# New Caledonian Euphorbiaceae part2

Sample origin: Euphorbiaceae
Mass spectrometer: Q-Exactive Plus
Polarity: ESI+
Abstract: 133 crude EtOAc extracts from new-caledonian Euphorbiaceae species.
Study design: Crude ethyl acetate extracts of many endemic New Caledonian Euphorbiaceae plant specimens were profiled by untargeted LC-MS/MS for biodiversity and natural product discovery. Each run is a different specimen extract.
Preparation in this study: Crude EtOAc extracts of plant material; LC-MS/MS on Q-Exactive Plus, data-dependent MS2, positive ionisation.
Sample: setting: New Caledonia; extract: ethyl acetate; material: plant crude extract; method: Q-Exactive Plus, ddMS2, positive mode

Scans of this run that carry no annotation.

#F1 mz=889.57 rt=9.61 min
* 485.233	179
* 486.239	237
* 503.244	238
* 504.248	337
* 515.243	204
* 516.247	321
* 522.263	123
* 531.239	563
* 532.242	999
* 533.245	299
* 549.247	191
* 550.252	269
* 559.234	275
* 560.237	530
* 561.241	164
* 591.260	143
* 592.263	300
* 610.273	138

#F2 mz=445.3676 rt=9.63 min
* 55.055	192
* 57.071	608
* 69.070	835
* 71.086	537
* 81.070	433
* 83.086	659
* 85.102	249
* 93.070	205
* 95.086	451
* 97.102	514
* 107.086	209
* 109.102	251
* 111.117	256
* 137.060	453
* 139.075	999
* 151.075	289
* 165.054	196
* 165.091	248

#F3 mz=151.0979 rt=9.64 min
* 67.030	92
* 68.033	46
* 68.050	102
* 69.045	106
* 82.066	47
* 83.061	97
* 84.056	74
* 95.061	46
* 97.076	43
* 107.061	37
* 109.076	169
* 110.072	506
* 111.079	780
* 122.071	42
* 124.087	151
* 134.071	118
* 135.092	40
* 151.098	999

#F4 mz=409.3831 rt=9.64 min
* 57.070	107
* 63.944	363
* 69.070	155
* 81.070	612
* 93.070	104
* 95.086	999
* 107.086	211
* 109.101	460
* 121.101	292
* 123.117	294
* 133.102	112
* 135.117	214
* 137.132	775
* 147.117	131
* 149.132	156
* 161.133	130
* 163.148	121
* 308.807	150

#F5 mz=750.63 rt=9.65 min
* 66.040	12
* 465.355	12
* 750.634	999

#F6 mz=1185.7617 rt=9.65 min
* 459.217	58
* 485.234	188
* 503.244	158
* 513.226	53
* 515.244	300
* 516.251	55
* 531.239	999
* 532.242	160
* 533.256	59
* 541.223	84
* 547.232	54
* 549.249	107
* 550.256	55
* 559.234	557
* 560.239	94
* 591.260	494
* 592.264	94
* 609.271	195

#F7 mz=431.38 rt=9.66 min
* 57.071	98
* 71.086	70
* 81.070	29
* 85.102	37
* 136.088	31
* 149.096	44
* 163.112	49
* 164.083	356
* 164.114	33
* 165.091	999
* 166.094	296
* 167.070	36
* 177.091	58
* 191.107	49
* 192.110	30
* 205.122	100
* 206.126	46
* 431.384	39

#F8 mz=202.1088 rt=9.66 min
* 68.050	27
* 79.029	53
* 92.050	16
* 93.045	58
* 95.061	29
* 102.092	25
* 107.061	15
* 114.957	18
* 119.060	36
* 120.056	176
* 121.064	44
* 134.071	42
* 160.087	15
* 161.082	999
* 162.088	55
* 175.098	36
* 179.093	55
* 202.109	165

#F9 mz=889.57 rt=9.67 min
* 485.232	182
* 486.240	232
* 503.244	314
* 504.248	426
* 515.243	208
* 516.247	395
* 531.239	535
* 532.242	999
* 533.246	279
* 549.248	318
* 550.253	420
* 551.259	206
* 559.233	276
* 560.237	571
* 561.241	190
* 591.260	209
* 592.264	372
* 610.274	296

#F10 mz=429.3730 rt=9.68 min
* 57.071	172
* 69.071	38
* 71.086	139
* 81.070	56
* 85.102	66
* 95.086	61
* 109.101	36
* 149.096	99
* 163.112	152
* 164.083	111
* 165.091	999
* 166.094	51
* 175.112	58
* 177.091	130
* 187.112	34
* 191.107	124
* 205.122	131
* 219.138	54

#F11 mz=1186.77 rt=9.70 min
* 460.223	80
* 485.234	207
* 503.244	189
* 504.252	82
* 515.244	343
* 516.248	143
* 518.229	83
* 531.239	999
* 532.242	465
* 533.251	90
* 541.223	78
* 549.248	124
* 559.234	522
* 560.237	246
* 591.259	484
* 592.263	268
* 609.270	193
* 610.275	87

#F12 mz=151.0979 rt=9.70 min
* 67.030	81
* 68.033	42
* 68.050	116
* 69.045	120
* 82.066	49
* 83.061	91
* 84.056	80
* 93.045	34
* 95.061	42
* 97.076	48
* 109.077	151
* 110.072	519
* 111.079	794
* 122.071	42
* 124.087	169
* 134.071	117
* 135.092	44
* 151.098	999

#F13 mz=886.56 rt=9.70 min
* 475.211	225
* 477.225	92
* 485.234	199
* 503.244	769
* 515.244	344
* 521.259	301
* 531.239	999
* 536.241	83
* 541.223	92
* 547.233	268
* 548.240	218
* 549.250	653
* 550.257	127
* 559.234	559
* 577.245	106
* 591.260	487
* 608.263	91
* 609.271	512

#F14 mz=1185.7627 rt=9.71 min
* 459.215	68
* 460.226	73
* 485.234	203
* 503.244	187
* 515.245	316
* 518.231	98
* 531.240	999
* 532.243	150
* 533.254	66
* 541.224	70
* 547.232	73
* 549.250	117
* 559.234	549
* 560.238	88
* 591.261	470
* 592.265	98
* 607.257	72
* 609.271	207

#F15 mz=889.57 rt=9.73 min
* 476.213	284
* 503.244	519
* 504.248	828
* 516.248	354
* 522.262	364
* 531.240	543
* 532.242	999
* 533.246	313
* 549.248	598
* 550.253	968
* 551.258	450
* 559.234	305
* 560.237	604
* 591.260	280
* 592.264	597
* 609.270	406
* 610.274	713
* 611.277	285

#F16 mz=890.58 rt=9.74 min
* 503.244	400
* 504.248	823
* 505.252	786
* 516.248	392
* 522.263	396
* 523.265	371
* 532.243	962
* 533.246	999
* 549.247	492
* 550.253	980
* 551.257	980
* 552.262	379
* 560.238	554
* 561.241	623
* 592.264	496
* 593.267	598
* 610.274	679
* 611.277	820

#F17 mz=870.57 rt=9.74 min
* 459.218	165
* 460.225	69
* 461.234	32
* 491.246	20
* 492.253	42
* 505.220	23
* 519.239	75
* 520.245	25
* 531.240	63
* 532.246	52
* 533.256	999
* 534.258	20
* 560.241	24
* 565.284	18
* 577.246	28
* 591.260	26
* 592.269	352
* 593.277	968

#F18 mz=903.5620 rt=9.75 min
* 89.060	185
* 491.202	366
* 492.207	302
* 501.233	247
* 503.249	451
* 505.221	172
* 518.233	178
* 519.241	797
* 520.246	295
* 531.241	268
* 537.255	376
* 538.262	182
* 547.234	380
* 548.238	182
* 564.236	201
* 565.245	999
* 566.250	405
* 607.256	261

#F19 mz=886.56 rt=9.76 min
* 475.212	298
* 477.225	134
* 485.234	207
* 502.236	106
* 503.245	921
* 515.245	319
* 521.259	420
* 531.240	999
* 547.234	227
* 548.241	293
* 549.250	949
* 550.257	199
* 559.234	583
* 563.266	128
* 577.245	157
* 591.260	647
* 608.263	143
* 609.271	817

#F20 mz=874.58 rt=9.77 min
* 311.294	27
* 459.218	60
* 460.222	125
* 461.227	141
* 462.233	69
* 463.239	31
* 493.255	40
* 520.241	55
* 521.246	51
* 533.255	309
* 534.258	863
* 535.261	847
* 536.264	182
* 592.269	55
* 593.274	405
* 594.278	999
* 595.282	957
* 596.285	261

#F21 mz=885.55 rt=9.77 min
* 475.210	127
* 477.222	55
* 487.213	51
* 491.203	73
* 501.229	214
* 502.239	86
* 503.245	780
* 519.242	71
* 521.260	118
* 531.240	56
* 534.225	90
* 547.235	999
* 548.240	193
* 549.251	209
* 579.262	244
* 606.249	71
* 607.255	333
* 608.263	84

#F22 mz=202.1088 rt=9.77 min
* 67.030	17
* 68.050	23
* 79.030	45
* 93.045	50
* 95.061	23
* 95.086	24
* 102.092	21
* 119.061	39
* 120.056	152
* 121.064	41
* 134.072	43
* 145.101	15
* 147.117	16
* 161.082	999
* 162.088	61
* 175.098	32
* 179.093	52
* 202.109	153

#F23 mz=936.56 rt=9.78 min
* 491.203	415
* 492.212	398
* 493.223	334
* 501.234	264
* 503.253	322
* 505.226	246
* 519.242	670
* 520.238	262
* 536.245	216
* 537.234	240
* 547.239	194
* 551.230	285
* 552.237	244
* 564.237	263
* 565.246	999
* 566.248	535
* 623.253	300
* 624.255	280

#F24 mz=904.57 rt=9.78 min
* 89.060	395
* 459.219	395
* 492.201	455
* 503.249	496
* 504.252	438
* 519.241	980
* 520.244	988
* 531.241	604
* 532.247	452
* 533.260	510
* 537.254	612
* 538.260	510
* 547.236	592
* 548.238	426
* 565.244	999
* 566.249	932
* 592.269	582
* 593.272	352

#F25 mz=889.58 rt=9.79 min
* 476.215	322
* 503.244	546
* 504.248	859
* 516.248	380
* 522.262	417
* 531.239	545
* 532.242	998
* 533.246	309
* 549.248	626
* 550.253	999
* 551.258	446
* 559.233	309
* 560.237	562
* 591.260	269
* 592.263	643
* 609.269	452
* 610.274	803
* 611.278	272

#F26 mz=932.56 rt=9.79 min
* 501.230	239
* 503.248	454
* 504.250	254
* 519.239	292
* 520.248	202
* 531.241	212
* 537.252	369
* 538.256	286
* 547.234	999
* 548.238	674
* 565.245	420
* 566.250	275
* 575.228	412
* 576.230	196
* 593.239	265
* 607.255	539
* 608.259	358
* 625.265	293

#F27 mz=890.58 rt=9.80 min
* 503.242	413
* 504.247	882
* 505.251	691
* 516.246	368
* 522.262	401
* 531.238	350
* 532.242	926
* 533.245	903
* 549.247	453
* 550.251	999
* 551.256	963
* 552.261	335
* 560.236	528
* 561.239	569
* 592.263	507
* 593.265	576
* 610.272	762
* 611.276	803

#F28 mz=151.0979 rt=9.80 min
* 67.030	107
* 68.033	48
* 68.050	102
* 69.045	136
* 82.065	47
* 83.061	76
* 84.056	66
* 93.045	32
* 95.061	38
* 97.076	44
* 109.076	138
* 110.071	471
* 111.079	742
* 122.071	46
* 124.087	169
* 134.071	113
* 135.092	45
* 151.098	999

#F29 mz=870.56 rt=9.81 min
* 459.218	175
* 460.225	80
* 461.234	36
* 491.246	19
* 492.253	44
* 505.221	29
* 519.239	95
* 520.246	30
* 531.241	71
* 532.246	49
* 533.256	999
* 534.259	19
* 560.242	24
* 565.283	16
* 577.247	28
* 591.261	30
* 592.269	345
* 593.277	924

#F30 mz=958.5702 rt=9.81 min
* 475.211	393
* 491.202	440
* 503.240	584
* 517.226	394
* 519.243	668
* 535.229	420
* 537.243	292
* 547.235	999
* 548.242	368
* 549.257	531
* 563.229	976
* 564.235	428
* 565.246	669
* 579.264	367
* 607.256	815
* 608.264	523
* 623.246	348
* 624.257	302
